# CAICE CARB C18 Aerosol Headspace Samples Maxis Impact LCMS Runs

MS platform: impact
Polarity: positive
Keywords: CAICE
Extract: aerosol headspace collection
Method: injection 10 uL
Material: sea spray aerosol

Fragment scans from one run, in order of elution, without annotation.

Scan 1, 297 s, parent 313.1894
MZ=113.968 | h=82
MZ=123.037 | h=61
MZ=133.084 | h=63
MZ=168.930 | h=66
MZ=173.960 | h=68
MZ=180.898 | h=61
MZ=182.977 | h=68
MZ=191.056 | h=70
MZ=195.071 | h=67
MZ=197.022 | h=68
MZ=214.950 | h=63
MZ=216.112 | h=62
MZ=222.983 | h=68
MZ=225.088 | h=68
MZ=228.153 | h=62
MZ=231.109 | h=70
MZ=232.884 | h=62
MZ=233.273 | h=62
MZ=236.173 | h=64
MZ=239.082 | h=67
MZ=251.985 | h=62
MZ=269.160 | h=100

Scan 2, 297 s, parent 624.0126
MZ=351.962 | h=2
MZ=393.970 | h=2
MZ=413.976 | h=3
MZ=455.985 | h=2
MZ=477.983 | h=4
MZ=540.005 | h=11
MZ=558.013 | h=3
MZ=622.028 | h=100

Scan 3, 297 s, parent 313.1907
MZ=125.095 | h=55
MZ=133.080 | h=73
MZ=141.020 | h=61
MZ=142.960 | h=65
MZ=146.101 | h=59
MZ=157.081 | h=70
MZ=159.114 | h=60
MZ=161.953 | h=63
MZ=169.150 | h=63
MZ=173.953 | h=55
MZ=180.909 | h=59
MZ=187.067 | h=77
MZ=191.975 | h=65
MZ=193.126 | h=72
MZ=197.218 | h=68
MZ=208.978 | h=61
MZ=215.021 | h=60
MZ=216.118 | h=61
MZ=229.118 | h=57
MZ=271.155 | h=100
MZ=272.151 | h=57
MZ=290.953 | h=55

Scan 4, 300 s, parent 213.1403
MZ=102.020 | h=5
MZ=104.931 | h=5
MZ=107.085 | h=6
MZ=114.948 | h=16
MZ=116.925 | h=5
MZ=119.057 | h=8
MZ=130.961 | h=10
MZ=131.064 | h=6
MZ=131.950 | h=12
MZ=132.958 | h=100
MZ=133.098 | h=6
MZ=134.102 | h=7
MZ=142.954 | h=36
MZ=143.956 | h=6
MZ=148.980 | h=6
MZ=149.961 | h=9
MZ=150.970 | h=28
MZ=155.096 | h=6
MZ=165.071 | h=6
MZ=173.963 | h=12
MZ=191.971 | h=12
MZ=206.013 | h=6

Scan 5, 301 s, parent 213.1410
MZ=111.986 | h=6
MZ=112.951 | h=6
MZ=113.971 | h=6
MZ=114.890 | h=7
MZ=114.947 | h=27
MZ=116.930 | h=8
MZ=130.965 | h=14
MZ=131.949 | h=10
MZ=132.958 | h=100
MZ=133.101 | h=7
MZ=133.964 | h=6
MZ=138.036 | h=7
MZ=142.953 | h=61
MZ=149.962 | h=11
MZ=150.968 | h=25
MZ=155.073 | h=8
MZ=171.960 | h=11
MZ=181.078 | h=7
MZ=182.993 | h=8
MZ=191.967 | h=9
MZ=201.040 | h=7
MZ=209.985 | h=10

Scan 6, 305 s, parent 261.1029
MZ=98.974 | h=100
MZ=109.061 | h=12
MZ=109.098 | h=13
MZ=118.047 | h=11
MZ=131.058 | h=21
MZ=134.056 | h=12
MZ=145.878 | h=12
MZ=146.087 | h=24
MZ=150.141 | h=16
MZ=159.004 | h=12
MZ=160.091 | h=13
MZ=173.104 | h=12
MZ=181.083 | h=12
MZ=183.087 | h=13
MZ=185.086 | h=12
MZ=189.104 | h=16
MZ=199.088 | h=13
MZ=203.038 | h=13
MZ=215.162 | h=12
MZ=242.130 | h=12
MZ=243.146 | h=16
MZ=259.098 | h=27

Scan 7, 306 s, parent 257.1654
MZ=98.972 | h=30
MZ=109.053 | h=11
MZ=109.103 | h=14
MZ=114.948 | h=48
MZ=123.072 | h=12
MZ=131.950 | h=17
MZ=132.958 | h=100
MZ=133.956 | h=20
MZ=142.955 | h=50
MZ=150.969 | h=35
MZ=155.972 | h=12
MZ=156.884 | h=12
MZ=158.935 | h=19
MZ=165.095 | h=18
MZ=167.039 | h=11
MZ=173.106 | h=25
MZ=173.962 | h=16
MZ=177.131 | h=19
MZ=189.079 | h=11
MZ=191.973 | h=15
MZ=199.129 | h=12
MZ=203.104 | h=11

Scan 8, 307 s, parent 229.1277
MZ=133.074 | h=7
MZ=143.059 | h=7
MZ=144.070 | h=7
MZ=145.077 | h=11
MZ=146.082 | h=8
MZ=157.075 | h=9
MZ=158.081 | h=5
MZ=159.092 | h=10
MZ=169.075 | h=13
MZ=170.082 | h=7
MZ=171.091 | h=79
MZ=172.098 | h=50
MZ=173.107 | h=8
MZ=181.077 | h=8
MZ=185.111 | h=7
MZ=186.115 | h=100
MZ=187.123 | h=9
MZ=197.109 | h=6
MZ=199.086 | h=7
MZ=211.123 | h=29
MZ=212.125 | h=7
MZ=214.114 | h=5

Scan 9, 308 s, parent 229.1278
MZ=130.064 | h=10
MZ=133.075 | h=7
MZ=143.064 | h=10
MZ=144.069 | h=15
MZ=145.076 | h=10
MZ=146.083 | h=11
MZ=156.069 | h=8
MZ=157.078 | h=10
MZ=158.087 | h=11
MZ=159.092 | h=11
MZ=169.080 | h=13
MZ=171.093 | h=93
MZ=172.100 | h=100
MZ=173.106 | h=10
MZ=181.073 | h=8
MZ=185.108 | h=14
MZ=186.116 | h=89
MZ=187.120 | h=8
MZ=196.099 | h=17
MZ=197.107 | h=8
MZ=199.089 | h=10
MZ=211.124 | h=26

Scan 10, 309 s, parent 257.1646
MZ=98.973 | h=37
MZ=111.041 | h=12
MZ=130.064 | h=12
MZ=131.054 | h=12
MZ=131.952 | h=15
MZ=132.958 | h=100
MZ=133.963 | h=13
MZ=141.069 | h=12
MZ=142.954 | h=32
MZ=149.959 | h=22
MZ=150.969 | h=14
MZ=151.958 | h=13
MZ=155.009 | h=17
MZ=158.936 | h=27
MZ=173.106 | h=17
MZ=173.960 | h=18
MZ=177.002 | h=26
MZ=181.077 | h=14
MZ=186.123 | h=12
MZ=191.975 | h=32
MZ=209.991 | h=12
MZ=251.102 | h=12

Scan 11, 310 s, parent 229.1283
MZ=72.980 | h=12
MZ=100.081 | h=12
MZ=132.072 | h=11
MZ=135.083 | h=11
MZ=138.015 | h=12
MZ=143.057 | h=12
MZ=145.076 | h=15
MZ=149.013 | h=13
MZ=158.089 | h=16
MZ=169.080 | h=12
MZ=171.092 | h=100
MZ=172.099 | h=63
MZ=173.107 | h=22
MZ=174.883 | h=12
MZ=182.937 | h=11
MZ=185.104 | h=19
MZ=186.117 | h=49
MZ=195.096 | h=12
MZ=200.108 | h=14
MZ=211.123 | h=22
MZ=212.132 | h=20
MZ=213.135 | h=15

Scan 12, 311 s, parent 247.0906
MZ=109.059 | h=60
MZ=114.890 | h=57
MZ=119.061 | h=53
MZ=120.058 | h=53
MZ=120.080 | h=50
MZ=121.006 | h=92
MZ=129.042 | h=100
MZ=131.068 | h=52
MZ=133.072 | h=71
MZ=143.058 | h=50
MZ=149.961 | h=57
MZ=153.086 | h=59
MZ=160.985 | h=55
MZ=170.090 | h=53
MZ=170.997 | h=60
MZ=174.988 | h=70
MZ=177.920 | h=60
MZ=185.081 | h=50
MZ=185.112 | h=57
MZ=193.013 | h=50
MZ=202.150 | h=57
MZ=241.175 | h=62

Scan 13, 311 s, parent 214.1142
MZ=83.023 | h=11
MZ=87.962 | h=10
MZ=89.940 | h=10
MZ=114.945 | h=54
MZ=116.925 | h=15
MZ=119.023 | h=10
MZ=130.964 | h=18
MZ=131.955 | h=18
MZ=132.958 | h=100
MZ=137.098 | h=11
MZ=142.953 | h=53
MZ=143.958 | h=11
MZ=149.961 | h=23
MZ=150.968 | h=51
MZ=151.048 | h=10
MZ=159.018 | h=10
MZ=167.968 | h=15
MZ=169.017 | h=10
MZ=175.117 | h=10
MZ=191.967 | h=10
MZ=193.024 | h=12
MZ=199.136 | h=10

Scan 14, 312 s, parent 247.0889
MZ=102.967 | h=56
MZ=107.085 | h=85
MZ=109.065 | h=45
MZ=119.063 | h=47
MZ=129.063 | h=50
MZ=132.066 | h=55
MZ=134.100 | h=45
MZ=139.110 | h=50
MZ=140.116 | h=52
MZ=141.095 | h=53
MZ=143.967 | h=48
MZ=145.084 | h=55
MZ=149.036 | h=45
MZ=157.964 | h=52
MZ=158.137 | h=54
MZ=167.915 | h=100
MZ=177.923 | h=52
MZ=183.098 | h=65
MZ=185.921 | h=58
MZ=191.149 | h=48
MZ=210.095 | h=50
MZ=237.088 | h=45

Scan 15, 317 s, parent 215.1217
MZ=96.133 | h=10
MZ=98.976 | h=20
MZ=109.094 | h=15
MZ=114.947 | h=29
MZ=119.090 | h=11
MZ=125.091 | h=11
MZ=130.962 | h=18
MZ=131.954 | h=21
MZ=132.076 | h=9
MZ=132.914 | h=9
MZ=132.958 | h=100
MZ=133.958 | h=17
MZ=137.098 | h=11
MZ=142.954 | h=45
MZ=143.038 | h=10
MZ=143.953 | h=9
MZ=144.058 | h=12
MZ=149.965 | h=13
MZ=150.970 | h=35
MZ=173.960 | h=16
MZ=174.899 | h=11
MZ=187.135 | h=9

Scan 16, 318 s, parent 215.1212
MZ=51.060 | h=13
MZ=69.063 | h=10
MZ=72.892 | h=9
MZ=90.945 | h=17
MZ=98.972 | h=11
MZ=100.938 | h=9
MZ=114.945 | h=50
MZ=131.052 | h=10
MZ=131.952 | h=39
MZ=131.978 | h=9
MZ=132.957 | h=100
MZ=139.980 | h=10
MZ=142.018 | h=11
MZ=142.954 | h=48
MZ=149.963 | h=12
MZ=150.971 | h=27
MZ=155.977 | h=18
MZ=158.942 | h=10
MZ=172.099 | h=10
MZ=173.960 | h=15
MZ=191.979 | h=24
MZ=196.172 | h=10

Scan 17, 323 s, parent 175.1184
MZ=91.053 | h=6
MZ=98.960 | h=7
MZ=98.976 | h=12
MZ=104.046 | h=6
MZ=110.020 | h=6
MZ=117.037 | h=5
MZ=119.059 | h=5
MZ=120.064 | h=6
MZ=120.080 | h=8
MZ=126.970 | h=6
MZ=128.062 | h=6
MZ=131.059 | h=26
MZ=132.068 | h=100
MZ=133.073 | h=14
MZ=134.076 | h=6
MZ=134.994 | h=5
MZ=145.077 | h=13
MZ=156.964 | h=7
MZ=159.095 | h=11
MZ=159.113 | h=8
MZ=161.094 | h=7
MZ=175.122 | h=41

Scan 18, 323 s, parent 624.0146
MZ=333.956 | h=2
MZ=351.960 | h=4
MZ=393.964 | h=2
MZ=415.972 | h=4
MZ=455.991 | h=3
MZ=477.988 | h=6
MZ=479.000 | h=3
MZ=494.005 | h=3
MZ=540.006 | h=17
MZ=558.013 | h=5
MZ=622.029 | h=100

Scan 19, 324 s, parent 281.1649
MZ=105.055 | h=13
MZ=131.088 | h=11
MZ=145.024 | h=11
MZ=145.097 | h=11
MZ=152.072 | h=12
MZ=156.886 | h=13
MZ=157.016 | h=13
MZ=158.107 | h=12
MZ=160.882 | h=11
MZ=171.062 | h=100
MZ=171.086 | h=15
MZ=174.904 | h=12
MZ=177.006 | h=11
MZ=183.039 | h=11
MZ=184.044 | h=12
MZ=192.098 | h=12
MZ=197.034 | h=14
MZ=198.959 | h=15
MZ=201.040 | h=15
MZ=239.095 | h=16
MZ=245.116 | h=13
MZ=264.061 | h=11

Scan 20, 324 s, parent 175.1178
MZ=91.941 | h=7
MZ=98.972 | h=15
MZ=98.999 | h=11
MZ=104.004 | h=8
MZ=105.051 | h=7
MZ=106.054 | h=7
MZ=118.967 | h=7
MZ=126.959 | h=7
MZ=131.057 | h=16
MZ=132.069 | h=100
MZ=133.070 | h=14
MZ=133.107 | h=9
MZ=141.066 | h=10
MZ=145.079 | h=22
MZ=146.084 | h=11
MZ=147.086 | h=6
MZ=150.029 | h=7
MZ=150.968 | h=8
MZ=158.082 | h=8
MZ=160.093 | h=8
MZ=160.119 | h=8
MZ=173.167 | h=8

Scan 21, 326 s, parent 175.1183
MZ=75.966 | h=8
MZ=97.965 | h=6
MZ=98.972 | h=6
MZ=102.036 | h=8
MZ=116.033 | h=6
MZ=119.058 | h=7
MZ=120.067 | h=9
MZ=128.864 | h=6
MZ=131.061 | h=38
MZ=132.068 | h=100
MZ=133.075 | h=8
MZ=136.120 | h=6
MZ=144.086 | h=8
MZ=145.076 | h=16
MZ=146.078 | h=7
MZ=149.960 | h=7
MZ=152.145 | h=8
MZ=156.959 | h=11
MZ=159.089 | h=8
MZ=162.970 | h=7
MZ=173.107 | h=9
MZ=175.122 | h=47

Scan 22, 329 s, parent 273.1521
MZ=131.059 | h=17
MZ=132.069 | h=50
MZ=132.958 | h=12
MZ=133.071 | h=12
MZ=143.059 | h=14
MZ=144.064 | h=10
MZ=145.075 | h=36
MZ=146.078 | h=20
MZ=157.075 | h=14
MZ=159.096 | h=8
MZ=171.092 | h=18
MZ=173.958 | h=12
MZ=184.116 | h=9
MZ=191.971 | h=13
MZ=215.155 | h=100
MZ=216.161 | h=13
MZ=227.153 | h=22
MZ=243.155 | h=15
MZ=255.151 | h=18
MZ=256.150 | h=32
MZ=271.163 | h=9
MZ=273.150 | h=11

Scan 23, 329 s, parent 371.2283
MZ=116.108 | h=42
MZ=147.086 | h=42
MZ=150.014 | h=42
MZ=153.052 | h=40
MZ=154.999 | h=43
MZ=165.869 | h=40
MZ=182.114 | h=39
MZ=202.141 | h=40
MZ=207.970 | h=38
MZ=210.008 | h=40
MZ=233.088 | h=44
MZ=234.974 | h=52
MZ=241.082 | h=42
MZ=245.147 | h=39
MZ=247.087 | h=41
MZ=252.942 | h=48
MZ=276.897 | h=40
MZ=297.704 | h=39
MZ=311.952 | h=40
MZ=329.189 | h=100
MZ=330.195 | h=61
MZ=369.152 | h=39

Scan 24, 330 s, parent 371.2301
MZ=136.922 | h=58
MZ=146.063 | h=58
MZ=159.071 | h=46
MZ=163.091 | h=62
MZ=171.103 | h=52
MZ=173.136 | h=48
MZ=175.125 | h=55
MZ=176.993 | h=46
MZ=229.921 | h=46
MZ=240.000 | h=46
MZ=240.919 | h=50
MZ=253.892 | h=58
MZ=270.888 | h=52
MZ=271.928 | h=57
MZ=272.938 | h=75
MZ=274.164 | h=47
MZ=288.985 | h=56
MZ=289.154 | h=60
MZ=297.985 | h=100
MZ=329.193 | h=83
MZ=330.996 | h=50
MZ=353.149 | h=59

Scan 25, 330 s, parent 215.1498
MZ=95.080 | h=12
MZ=107.085 | h=12
MZ=109.105 | h=11
MZ=114.947 | h=39
MZ=116.928 | h=15
MZ=128.959 | h=11
MZ=129.070 | h=12
MZ=130.945 | h=12
MZ=130.964 | h=12
MZ=131.948 | h=19
MZ=132.066 | h=19
MZ=132.958 | h=100
MZ=142.953 | h=37
MZ=144.073 | h=10
MZ=150.967 | h=21
MZ=151.969 | h=15
MZ=158.938 | h=11
MZ=171.090 | h=12
MZ=175.091 | h=11
MZ=191.975 | h=16
MZ=204.973 | h=10
MZ=215.150 | h=10

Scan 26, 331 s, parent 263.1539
MZ=91.053 | h=52
MZ=98.973 | h=64
MZ=102.968 | h=51
MZ=103.017 | h=66
MZ=113.903 | h=51
MZ=132.077 | h=64
MZ=141.109 | h=60
MZ=142.998 | h=57
MZ=144.056 | h=48
MZ=145.017 | h=49
MZ=145.077 | h=56
MZ=146.099 | h=69
MZ=159.963 | h=50
MZ=163.015 | h=49
MZ=167.013 | h=47
MZ=183.068 | h=52
MZ=198.046 | h=52
MZ=205.122 | h=100
MZ=243.143 | h=72
MZ=245.060 | h=48
MZ=247.128 | h=52
MZ=261.155 | h=79

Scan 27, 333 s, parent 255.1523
MZ=95.095 | h=18
MZ=111.043 | h=30
MZ=112.083 | h=21
MZ=114.946 | h=27
MZ=123.077 | h=21
MZ=125.093 | h=30
MZ=132.959 | h=100
MZ=137.101 | h=29
MZ=139.071 | h=23
MZ=139.090 | h=22
MZ=142.952 | h=66
MZ=149.132 | h=18
MZ=150.966 | h=36
MZ=151.146 | h=26
MZ=157.101 | h=20
MZ=167.146 | h=29
MZ=173.131 | h=18
MZ=180.107 | h=19
MZ=191.971 | h=30
MZ=195.140 | h=24
MZ=199.001 | h=26
MZ=212.048 | h=18

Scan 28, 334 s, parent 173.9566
MZ=63.944 | h=7
MZ=98.960 | h=8
MZ=98.975 | h=14
MZ=104.057 | h=9
MZ=110.963 | h=11
MZ=113.962 | h=8
MZ=116.057 | h=7
MZ=116.988 | h=8
MZ=117.072 | h=10
MZ=119.063 | h=8
MZ=128.062 | h=20
MZ=130.938 | h=11
MZ=131.059 | h=38
MZ=131.967 | h=9
MZ=132.069 | h=100
MZ=133.073 | h=13
MZ=139.071 | h=10
MZ=144.061 | h=7
MZ=145.073 | h=18
MZ=146.080 | h=10
MZ=148.089 | h=11
MZ=157.011 | h=9

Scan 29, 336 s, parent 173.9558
MZ=98.977 | h=18
MZ=102.092 | h=9
MZ=103.047 | h=8
MZ=105.067 | h=8
MZ=116.970 | h=13
MZ=117.068 | h=9
MZ=119.066 | h=9
MZ=119.919 | h=9
MZ=121.087 | h=9
MZ=121.954 | h=10
MZ=126.964 | h=9
MZ=127.886 | h=10
MZ=131.060 | h=36
MZ=132.068 | h=100
MZ=133.076 | h=9
MZ=140.963 | h=10
MZ=145.074 | h=13
MZ=146.079 | h=9
MZ=156.080 | h=10
MZ=157.076 | h=8
MZ=159.092 | h=12
MZ=172.119 | h=10

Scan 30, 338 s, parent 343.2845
MZ=105.067 | h=21
MZ=107.087 | h=11
MZ=109.098 | h=14
MZ=115.116 | h=11
MZ=123.117 | h=11
MZ=155.083 | h=16
MZ=157.021 | h=11
MZ=165.099 | h=12
MZ=173.982 | h=13
MZ=183.957 | h=10
MZ=199.066 | h=10
MZ=209.994 | h=11
MZ=235.889 | h=10
MZ=235.987 | h=12
MZ=240.233 | h=100
MZ=257.134 | h=11
MZ=263.122 | h=10
MZ=265.038 | h=11
MZ=266.958 | h=11
MZ=280.989 | h=10
MZ=281.810 | h=10
MZ=300.235 | h=10
